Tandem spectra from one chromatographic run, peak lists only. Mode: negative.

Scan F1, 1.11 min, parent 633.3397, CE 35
High (> 50 %): 293.7862, 494.7132, 557.0602, 600.2795, 618.2380

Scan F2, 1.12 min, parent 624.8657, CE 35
High (> 50 %): 91.9702, 100.9325, 112.9814, 120.0835, 123.8951, 168.1675, 284.9297, 354.2567, 491.4189, 495.1863

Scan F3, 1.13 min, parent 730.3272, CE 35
Mid (10–50 %): 235.8633, 244.8543, 543.6079, 554.8575
High (> 50 %): 100.9335, 115.9206, 158.9751, 462.2865, 552.3373, 594.3867

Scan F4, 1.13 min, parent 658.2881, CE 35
Low (≤ 10 %): 273.2003, 273.3408, 472.9070, 517.0457
Mid (10–50 %): 100.9331, 158.9747, 375.2378, 462.2860
High (> 50 %): 480.2949, 612.3920

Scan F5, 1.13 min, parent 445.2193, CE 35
Low (≤ 10 %): 67.0781, 109.8477, 254.7758, 260.8722, 306.6995, 335.1872, 388.0308
Mid (10–50 %): 68.9952, 104.9531
High (> 50 %): 112.9849

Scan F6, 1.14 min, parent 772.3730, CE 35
Mid (10–50 %): 154.8286, 251.2673, 336.0037, 448.0667, 594.3795, 651.5710, 746.5029
High (> 50 %): 100.9329, 115.9199, 158.9745

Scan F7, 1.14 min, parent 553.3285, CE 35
Mid (10–50 %): 77.0721, 100.9328, 110.0468, 115.9199, 123.0879, 442.2842
High (> 50 %): 158.9746

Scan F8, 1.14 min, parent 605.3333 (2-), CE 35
Mid (10–50 %): 115.9199, 203.6894, 339.8644, 497.0497, 503.0534, 505.8580, 906.2726
High (> 50 %): 158.9745, 173.4011, 173.4109

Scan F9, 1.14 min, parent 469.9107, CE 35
Mid (10–50 %): 96.9827, 145.1443, 158.1070, 217.8615, 246.1340
High (> 50 %): 129.9749

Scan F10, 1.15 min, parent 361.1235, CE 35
Low (≤ 10 %): 67.0371, 82.9721, 189.9689, 197.1237, 335.6696, 352.1564
High (> 50 %): 61.9878

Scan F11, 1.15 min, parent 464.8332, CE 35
Mid (10–50 %): 103.9950, 152.1364, 270.0688, 399.2686
High (> 50 %): 260.8718, 328.8589

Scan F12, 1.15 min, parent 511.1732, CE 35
Mid (10–50 %): 70.0199, 112.9855, 129.8569, 164.0656, 375.0400
High (> 50 %): 102.9562, 238.9308, 333.0716, 465.1688

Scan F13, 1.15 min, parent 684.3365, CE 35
Mid (10–50 %): 121.0713, 137.1603, 139.8873, 249.0822
High (> 50 %): 112.9847

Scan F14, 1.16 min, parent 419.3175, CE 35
Mid (10–50 %): 79.0139, 101.0863, 174.8570, 236.0788, 350.0110
High (> 50 %): 89.0240, 148.9561, 265.8893, 357.2816, 375.2726

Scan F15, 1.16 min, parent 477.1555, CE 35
Mid (10–50 %): 84.9508, 198.9943, 255.7392, 294.9659, 302.1780, 322.6652
High (> 50 %): 477.1561

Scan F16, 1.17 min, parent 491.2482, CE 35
Low (≤ 10 %): 125.8889, 198.2360, 222.9630, 331.2662, 341.1844, 419.8454
Mid (10–50 %): 486.8805
High (> 50 %): 100.9330, 115.9199, 158.9745

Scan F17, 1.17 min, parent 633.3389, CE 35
High (> 50 %): 127.1647, 192.9931, 232.1971, 254.2527, 271.8630, 277.8737, 349.0359, 528.0927

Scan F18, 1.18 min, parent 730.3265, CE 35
Mid (10–50 %): 115.9208, 197.7979, 552.3369, 615.7795
High (> 50 %): 100.9337, 158.9754, 462.2874

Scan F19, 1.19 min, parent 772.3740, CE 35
Mid (10–50 %): 161.1257, 325.9837, 356.0135, 690.7219
High (> 50 %): 100.9328, 115.9201, 158.9746, 594.3829, 604.7252, 716.0076

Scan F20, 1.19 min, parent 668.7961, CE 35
High (> 50 %): 83.0225, 220.9584, 253.7636, 260.9148, 380.0634, 439.1184, 512.7109

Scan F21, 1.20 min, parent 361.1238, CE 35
Low (≤ 10 %): 67.1255, 67.8573, 69.5571, 74.4401, 120.2269, 314.1191, 332.8152
High (> 50 %): 61.9878, 173.4068

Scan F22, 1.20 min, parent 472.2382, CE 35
High (> 50 %): 83.9810, 84.0930, 147.8470, 161.1105, 167.0457, 299.2280, 330.8035, 468.4099

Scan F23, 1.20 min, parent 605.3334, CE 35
Mid (10–50 %): 83.1129, 112.9851, 115.9201, 132.1274, 135.0123, 266.1228, 418.9612
High (> 50 %): 100.9329, 158.9745

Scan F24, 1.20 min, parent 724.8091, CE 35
High (> 50 %): 112.9857, 138.9008, 174.9324, 248.8994, 248.9608, 273.9341, 316.8859, 570.8354, 596.0064, 649.5158

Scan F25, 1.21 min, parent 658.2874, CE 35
Low (≤ 10 %): 471.3191, 518.3828, 518.4606, 582.4464
Mid (10–50 %): 100.9328, 158.9747, 375.2379
High (> 50 %): 480.2950, 612.3920

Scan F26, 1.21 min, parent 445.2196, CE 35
Low (≤ 10 %): 67.8984, 104.9531, 142.8241, 174.8184, 209.2507, 239.1302, 250.9590, 380.9753
Mid (10–50 %): 68.9952
High (> 50 %): 112.9849

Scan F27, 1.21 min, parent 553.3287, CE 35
Mid (10–50 %): 263.0737, 327.7995, 541.0360
High (> 50 %): 100.9329, 115.9199, 158.9745, 201.9496, 290.8511

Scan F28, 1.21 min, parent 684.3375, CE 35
Mid (10–50 %): 558.5365
High (> 50 %): 112.9850, 187.1375, 225.0813, 417.2797, 681.8770

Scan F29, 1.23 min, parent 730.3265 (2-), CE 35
Mid (10–50 %): 158.9745, 360.6013, 419.9434, 511.4605, 552.3342, 593.3072, 594.3818, 743.1858
High (> 50 %): 173.4006, 173.4104

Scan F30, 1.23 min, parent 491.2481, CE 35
Low (≤ 10 %): 99.9249, 267.1947, 300.1829, 414.4029, 428.2097
High (> 50 %): 100.9329, 115.9199, 158.9745

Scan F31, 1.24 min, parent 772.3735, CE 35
Mid (10–50 %): 175.1987, 307.9281, 307.9474
High (> 50 %): 100.9328, 115.9198, 158.9744, 193.0363, 262.3074, 493.1511, 594.3802

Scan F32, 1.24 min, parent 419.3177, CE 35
Mid (10–50 %): 69.0055, 94.0252, 234.0643, 287.0975, 333.6909, 375.2751
High (> 50 %): 89.0237, 148.9560

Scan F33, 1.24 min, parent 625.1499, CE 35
High (> 50 %): 115.9200, 158.9749, 216.9433, 284.9290, 295.1250, 352.9167, 548.2441, 566.7223, 566.7734, 577.9012

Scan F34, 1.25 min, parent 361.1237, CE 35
Low (≤ 10 %): 78.1105, 82.9271, 99.0543, 209.1922, 329.3438
High (> 50 %): 61.9878

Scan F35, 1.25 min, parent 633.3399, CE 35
High (> 50 %): 91.0940, 116.0172, 280.7410, 307.7358, 427.9145, 616.2318

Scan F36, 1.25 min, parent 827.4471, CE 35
Mid (10–50 %): 111.9156
High (> 50 %): 143.0067, 180.0816, 261.8055, 296.9749, 514.1812, 636.8032

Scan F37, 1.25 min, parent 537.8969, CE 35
Mid (10–50 %): 153.9122, 190.2071, 219.2651, 277.9385, 302.3649, 363.9640
High (> 50 %): 129.9749

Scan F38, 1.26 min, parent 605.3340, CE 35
Mid (10–50 %): 86.8760, 115.9200
High (> 50 %): 100.9330, 158.9746

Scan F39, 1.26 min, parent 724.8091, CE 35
High (> 50 %): 112.9854, 210.0992, 222.1362, 248.9006, 275.2747, 281.1350, 316.8871, 384.8748, 452.8626, 636.3894

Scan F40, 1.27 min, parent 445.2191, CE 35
Low (≤ 10 %): 98.0120, 172.9403, 197.9905, 246.0471, 315.8409, 422.3658, 428.7622, 441.9625
Mid (10–50 %): 68.9952
High (> 50 %): 112.9849

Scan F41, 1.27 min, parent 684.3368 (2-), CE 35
Low (≤ 10 %): 129.6769, 131.9121, 134.7155, 201.8954, 486.7227
Mid (10–50 %): 173.3989, 612.3436, 624.1763, 627.5445
High (> 50 %): 173.4084

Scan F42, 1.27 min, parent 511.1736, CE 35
Mid (10–50 %): 100.9328, 106.1347, 140.8449, 238.8696, 238.9308, 284.9810, 374.8437
High (> 50 %): 102.9560, 333.0716, 465.1682

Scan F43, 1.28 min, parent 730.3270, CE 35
Mid (10–50 %): 107.0521, 151.1972, 289.0532, 552.3376
High (> 50 %): 100.9333, 115.9205, 158.9753, 462.2887, 594.3809, 661.8352

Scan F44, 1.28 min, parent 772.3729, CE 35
Mid (10–50 %): 115.9201, 142.1700, 160.9793, 223.7588, 240.2827, 326.7861, 351.9945, 594.3774
High (> 50 %): 100.9329, 158.9743

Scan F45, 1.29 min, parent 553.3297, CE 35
Mid (10–50 %): 83.9517, 119.0531, 233.7932, 257.7709
High (> 50 %): 100.9328, 158.9745

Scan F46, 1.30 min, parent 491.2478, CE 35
Low (≤ 10 %): 160.1178, 236.2989, 331.2657
High (> 50 %): 100.9330, 115.9200, 158.9745

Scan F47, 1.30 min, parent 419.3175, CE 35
Mid (10–50 %): 148.9560, 216.9428, 236.2396
High (> 50 %): 89.0237, 357.2812

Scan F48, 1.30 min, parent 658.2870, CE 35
Low (≤ 10 %): 115.9200, 136.0728, 375.2378, 462.2520, 603.7870
Mid (10–50 %): 100.9331, 158.9745, 462.2855, 612.3918
High (> 50 %): 480.2951

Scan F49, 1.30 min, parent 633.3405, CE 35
High (> 50 %): 86.9065, 105.0588, 304.9469, 321.3936, 354.6794, 386.1092, 440.8922, 448.0395, 591.6104, 618.2502

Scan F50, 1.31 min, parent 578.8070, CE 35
High (> 50 %): 102.9563, 112.9849, 151.1812, 247.1031

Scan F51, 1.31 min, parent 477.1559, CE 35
Mid (10–50 %): 130.1421, 139.0676, 140.9184, 204.9438, 223.8671, 277.2786, 344.0587, 434.3301
High (> 50 %): 477.1564

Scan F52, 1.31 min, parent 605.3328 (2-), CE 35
Mid (10–50 %): 115.9199, 147.2897, 147.2982, 147.3177, 147.3266, 886.5382
High (> 50 %): 147.3074, 158.9744, 173.4013, 173.4103

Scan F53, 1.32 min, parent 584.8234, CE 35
Mid (10–50 %): 151.9030, 172.1185, 295.3524, 305.1219, 348.6518, 370.9999, 462.2820, 476.6704
High (> 50 %): 244.8867, 312.8733

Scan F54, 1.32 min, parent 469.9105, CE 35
Mid (10–50 %): 103.0898, 121.1517, 148.9035, 202.9639, 347.1410, 359.0959, 456.8348
High (> 50 %): 129.9751

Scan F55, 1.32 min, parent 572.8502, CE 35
Mid (10–50 %): 192.8711, 226.9522, 249.7634, 277.2412, 553.0569
High (> 50 %): 174.9552, 266.7392, 349.7022, 371.9978, 401.1823

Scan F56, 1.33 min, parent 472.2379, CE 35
High (> 50 %): 103.9846, 110.1180, 122.0067, 139.9756, 257.0748, 289.2701, 333.8932

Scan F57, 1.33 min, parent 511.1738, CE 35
Mid (10–50 %): 211.0419, 235.1125, 238.9311, 269.9167, 315.0602, 337.6613, 442.8066
High (> 50 %): 102.9562, 333.0714, 465.1673

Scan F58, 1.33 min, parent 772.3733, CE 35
Mid (10–50 %): 106.0729, 114.1000, 115.9131, 115.9199, 118.1493, 127.1462, 175.1436, 207.1829
High (> 50 %): 100.9329, 158.9744

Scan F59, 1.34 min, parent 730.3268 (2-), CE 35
Low (≤ 10 %): 427.0707, 462.2832, 735.7233, 819.6569, 1291.7207
Mid (10–50 %): 158.9743, 552.3347, 594.3815, 684.4291
High (> 50 %): 173.4071

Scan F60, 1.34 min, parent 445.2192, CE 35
Low (≤ 10 %): 104.9534, 150.8374, 342.7468
Mid (10–50 %): 68.9952
High (> 50 %): 112.9849

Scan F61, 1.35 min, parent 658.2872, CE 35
Low (≤ 10 %): 373.3963, 390.0320, 614.6758, 635.8702
Mid (10–50 %): 100.9331, 158.9745, 375.2372, 462.2835
High (> 50 %): 480.2952, 612.3913

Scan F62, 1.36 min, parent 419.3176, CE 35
Mid (10–50 %): 134.9895, 137.8979, 185.2090, 357.2820, 375.2716
High (> 50 %): 89.0237, 148.9560

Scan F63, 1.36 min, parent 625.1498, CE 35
Mid (10–50 %): 86.0659, 165.1505, 316.7193
High (> 50 %): 100.9329, 158.9745, 231.0659, 284.9306, 487.1206, 574.8759, 590.1573

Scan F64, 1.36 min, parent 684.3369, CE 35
Mid (10–50 %): 91.9824, 205.7869, 304.0617, 370.3823, 419.4000, 442.9306, 590.4551, 634.0414
High (> 50 %): 112.9847, 506.3185

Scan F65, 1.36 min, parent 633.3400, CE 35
High (> 50 %): 78.9628, 120.1203, 151.8155, 225.1414, 332.7762

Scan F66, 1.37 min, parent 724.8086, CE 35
High (> 50 %): 99.9528, 112.1223, 165.8891, 172.9700, 248.9007, 265.1238, 316.8866, 353.8712, 506.0564, 572.3736

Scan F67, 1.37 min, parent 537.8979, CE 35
Mid (10–50 %): 89.9275, 98.1146, 209.1956, 211.1914, 365.0063, 434.9180
High (> 50 %): 129.9749

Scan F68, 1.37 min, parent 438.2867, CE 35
High (> 50 %): 116.0923, 192.8492, 197.2470, 248.9605, 382.9232

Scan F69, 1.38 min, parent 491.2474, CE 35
Low (≤ 10 %): 113.0841, 208.8470, 259.0313, 274.0093, 360.7061
Mid (10–50 %): 99.9250, 115.9199, 445.3522
High (> 50 %): 100.9329, 158.9744

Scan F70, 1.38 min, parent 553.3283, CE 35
Mid (10–50 %): 83.0643, 115.9203, 155.0701, 404.9525, 444.9813
High (> 50 %): 100.9329, 158.9745, 414.9696

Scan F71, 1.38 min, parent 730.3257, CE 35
Mid (10–50 %): 371.9516, 464.8216
High (> 50 %): 100.9334, 136.8690, 158.9753, 237.7867, 307.2592, 482.2900, 613.4602, 684.4321

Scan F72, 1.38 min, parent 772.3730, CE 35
Mid (10–50 %): 142.1219, 209.9447, 215.1651, 220.1885, 298.9258, 301.0333, 458.7744, 487.2179
High (> 50 %): 100.9330, 158.9745

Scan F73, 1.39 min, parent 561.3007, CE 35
High (> 50 %): 81.9882, 91.0720, 164.9191, 283.9715, 461.8569, 533.4698

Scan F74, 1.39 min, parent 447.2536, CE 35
Low (≤ 10 %): 68.9953, 265.7597, 269.0330, 301.8657, 325.6776
Mid (10–50 %): 112.9849, 146.9601, 242.9420
High (> 50 %): 174.9550

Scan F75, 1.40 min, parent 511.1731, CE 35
Mid (10–50 %): 102.9562, 126.9648, 238.8695, 238.9307, 246.9262, 260.8807, 306.9176, 315.0599
High (> 50 %): 333.0718, 465.1681

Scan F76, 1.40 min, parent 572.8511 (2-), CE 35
Low (≤ 10 %): 334.0202, 442.9015
Mid (10–50 %): 164.9267, 226.5625, 232.9130, 376.9932, 526.3351, 1027.6155, 1089.4706
High (> 50 %): 173.4059

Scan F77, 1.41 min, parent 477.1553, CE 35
Mid (10–50 %): 111.1227, 207.1858, 223.8671, 233.1578, 261.2845, 335.8932, 367.8873, 375.7792, 385.3170
High (> 50 %): 477.1560

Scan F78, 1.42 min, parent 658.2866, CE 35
Low (≤ 10 %): 79.1024, 100.9328, 158.9749, 214.2329, 391.2321, 594.3839
Mid (10–50 %): 375.2372, 462.2836, 612.3907
High (> 50 %): 480.2946

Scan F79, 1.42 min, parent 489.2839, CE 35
Mid (10–50 %): 102.9391, 106.0973, 107.0060, 156.9798, 195.0963, 284.9294, 292.1792, 317.7815
High (> 50 %): 68.9953, 112.9849

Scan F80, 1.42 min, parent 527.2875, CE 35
Mid (10–50 %): 228.8690, 241.1553, 280.1229, 322.8450, 390.8904
High (> 50 %): 186.9283, 254.9154, 322.9028, 391.2321, 481.2824

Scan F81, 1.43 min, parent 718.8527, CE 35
High (> 50 %): 155.1819, 174.9557, 225.2032, 242.9427, 315.9488, 497.0411, 670.9990

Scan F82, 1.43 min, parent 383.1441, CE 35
High (> 50 %): 84.0084, 87.9745, 178.8967, 211.1026, 246.8840

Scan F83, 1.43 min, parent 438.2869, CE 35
High (> 50 %): 194.2445, 288.3105, 290.2473, 297.7626, 339.8852

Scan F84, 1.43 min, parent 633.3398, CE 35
High (> 50 %): 106.9034, 110.9023, 143.0052, 162.1072, 180.8069, 457.8553, 551.6932, 627.6251

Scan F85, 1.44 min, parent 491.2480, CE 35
Low (≤ 10 %): 130.9222, 133.8989, 310.1687, 339.3015, 353.2821, 445.3516
Mid (10–50 %): 115.9199, 331.2656
High (> 50 %): 100.9329, 158.9745

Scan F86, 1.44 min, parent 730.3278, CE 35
Mid (10–50 %): 137.8653, 158.9755, 277.7751, 311.6951, 367.1887, 412.8608
High (> 50 %): 462.2886, 552.3377, 594.3860, 684.4343

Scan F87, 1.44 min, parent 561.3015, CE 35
High (> 50 %): 143.8497, 213.0846, 219.2178, 223.0510, 276.2017, 294.0552, 394.3663, 399.0074, 503.5720, 554.9536

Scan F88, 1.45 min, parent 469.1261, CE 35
Mid (10–50 %): 85.9510, 136.1675, 195.0894, 266.0281, 327.2205, 343.8969, 374.1737
High (> 50 %): 112.9849, 333.0715, 423.1213

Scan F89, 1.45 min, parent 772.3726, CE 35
Mid (10–50 %): 96.1080, 100.9330, 110.1000, 122.9609, 186.0071, 218.1043, 227.8614, 228.0161, 406.0665
High (> 50 %): 158.9745

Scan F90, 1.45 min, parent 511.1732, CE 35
Mid (10–50 %): 84.9902, 102.9560, 181.0520, 225.9989, 238.8695, 306.9158, 315.0609
High (> 50 %): 333.0713, 465.1675

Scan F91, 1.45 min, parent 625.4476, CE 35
Mid (10–50 %): 220.1455, 272.9605, 315.0605, 381.0906, 459.7208, 518.6880
High (> 50 %): 221.1541, 236.1041, 293.1741, 447.1573

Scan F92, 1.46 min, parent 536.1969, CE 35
Mid (10–50 %): 99.9457, 138.0865, 138.9259, 153.0840, 188.2168, 225.9984, 271.2785, 505.2398
High (> 50 %): 358.0947, 490.1914

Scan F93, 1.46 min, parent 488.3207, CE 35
High (> 50 %): 72.1056, 84.0085, 126.9846, 289.9398, 351.0743, 434.1394, 454.3025, 479.0725

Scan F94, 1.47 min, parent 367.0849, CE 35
High (> 50 %): 165.1587, 207.0997, 234.1112, 324.3130, 330.9832, 351.9345, 367.0850

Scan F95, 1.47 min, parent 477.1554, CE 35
Mid (10–50 %): 98.0605, 126.8325, 159.1770, 237.2071, 302.2291, 389.1095, 406.9811
High (> 50 %): 477.1557

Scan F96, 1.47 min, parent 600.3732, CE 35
Mid (10–50 %): 101.1284, 145.8493, 223.8002
High (> 50 %): 341.8069, 554.3696

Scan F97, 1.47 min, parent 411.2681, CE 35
Mid (10–50 %): 70.1452, 75.9180, 76.3746, 92.8162, 123.6386, 196.5308, 269.1231, 281.2195
High (> 50 %): 173.4084

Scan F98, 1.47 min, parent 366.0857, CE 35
High (> 50 %): 61.9880, 136.1192, 143.8954, 186.1354, 209.0623, 225.1049, 232.0403, 266.0710, 294.1008, 322.0958

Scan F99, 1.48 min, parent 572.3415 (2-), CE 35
Mid (10–50 %): 147.2940, 147.3031, 147.3224, 147.3310, 494.0008, 811.2030
High (> 50 %): 147.3123, 173.4081, 480.2946, 526.3362

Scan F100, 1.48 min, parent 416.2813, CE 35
Mid (10–50 %): 85.8902, 123.8805, 140.1528, 267.2416, 317.0803
High (> 50 %): 84.0084

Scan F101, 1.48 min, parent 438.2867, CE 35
Mid (10–50 %): 68.3906, 73.1931, 108.7823, 121.7974, 147.7122, 148.2269, 191.5931, 226.2558, 267.5068
High (> 50 %): 173.4045

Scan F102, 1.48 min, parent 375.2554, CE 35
Mid (10–50 %): 99.0174, 161.9847, 281.0553
High (> 50 %): 102.9561

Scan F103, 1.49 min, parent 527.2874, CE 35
Mid (10–50 %): 139.1203, 166.1483, 186.9284, 220.9779, 254.9155, 322.9022, 342.3066, 450.9998
High (> 50 %): 391.2320, 481.2818

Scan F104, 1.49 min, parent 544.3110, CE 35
Low (≤ 10 %): 80.9453, 132.9637, 149.9698, 286.9070, 369.7591, 528.2422
Mid (10–50 %): 376.2406
High (> 50 %): 481.2969, 499.3078

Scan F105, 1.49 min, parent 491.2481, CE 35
Low (≤ 10 %): 140.1616, 143.9391, 240.0909, 367.7670, 404.0771
Mid (10–50 %): 331.2659, 445.3519
High (> 50 %): 100.9329, 115.9199, 158.9745

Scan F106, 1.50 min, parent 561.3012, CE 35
High (> 50 %): 82.1121, 146.0111, 388.4504, 492.7145, 515.0898

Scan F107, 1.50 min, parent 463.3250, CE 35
Mid (10–50 %): 147.2945, 147.3037, 147.3229, 147.3318, 147.3658, 268.9743, 438.2948
High (> 50 %): 147.3131, 173.4017, 173.4114

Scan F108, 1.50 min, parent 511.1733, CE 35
Low (≤ 10 %): 117.9882, 225.8966, 278.9321
Mid (10–50 %): 84.9900, 225.9977, 273.9805, 313.2206, 315.0609
High (> 50 %): 333.0715, 465.1674

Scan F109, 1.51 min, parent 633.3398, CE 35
High (> 50 %): 156.1113, 202.8876, 339.9395, 439.5215, 455.5183, 469.6972, 547.7306

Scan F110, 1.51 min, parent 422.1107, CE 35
High (> 50 %): 89.0237, 150.1337, 244.0081, 266.7775, 370.4585, 375.8318

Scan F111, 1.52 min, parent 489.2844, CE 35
Low (≤ 10 %): 70.8978, 152.9068, 240.2444, 300.1491, 303.9605, 349.3102, 363.0612, 455.4485
Mid (10–50 %): 68.9951
High (> 50 %): 112.9848

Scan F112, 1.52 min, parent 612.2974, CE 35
Mid (10–50 %): 92.0766, 124.9355, 244.1318, 456.2682, 543.1858
High (> 50 %): 112.9848

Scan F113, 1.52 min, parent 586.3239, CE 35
Mid (10–50 %): 74.0445, 77.5138, 78.4635, 95.3470, 133.9486, 173.4124, 209.7322, 308.4108, 449.3149
High (> 50 %): 173.4034

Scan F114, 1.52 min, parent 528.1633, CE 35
High (> 50 %): 86.0194, 88.9122, 129.9449, 187.8269, 254.9178, 402.6599, 408.9890, 415.6826

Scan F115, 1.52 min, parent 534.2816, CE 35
High (> 50 %): 101.8635, 204.8441, 206.1576, 215.1387, 252.8719, 298.9353, 313.8491, 433.6861, 501.9904

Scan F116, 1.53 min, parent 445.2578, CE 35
Mid (10–50 %): 68.9952
High (> 50 %): 112.9848

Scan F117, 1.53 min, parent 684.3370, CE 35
Mid (10–50 %): 312.2046, 342.2588, 356.7352, 364.1017, 497.9655, 500.5427, 668.9954, 671.9395
High (> 50 %): 112.9847

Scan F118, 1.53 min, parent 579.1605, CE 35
Mid (10–50 %): 169.1578, 175.8642, 210.8320, 255.7402, 265.1862, 381.0879, 385.1215
High (> 50 %): 112.9849

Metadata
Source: Homo sapiens
Instrument: Obitrap ID-X Tribrid
Clinical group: deceased body donor
Method: HILIC, negative ESI, metabolomics
Material: tibial bone
Time: 2-10 days (fresh, pre-placement)
Decomposition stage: Fresh
Project: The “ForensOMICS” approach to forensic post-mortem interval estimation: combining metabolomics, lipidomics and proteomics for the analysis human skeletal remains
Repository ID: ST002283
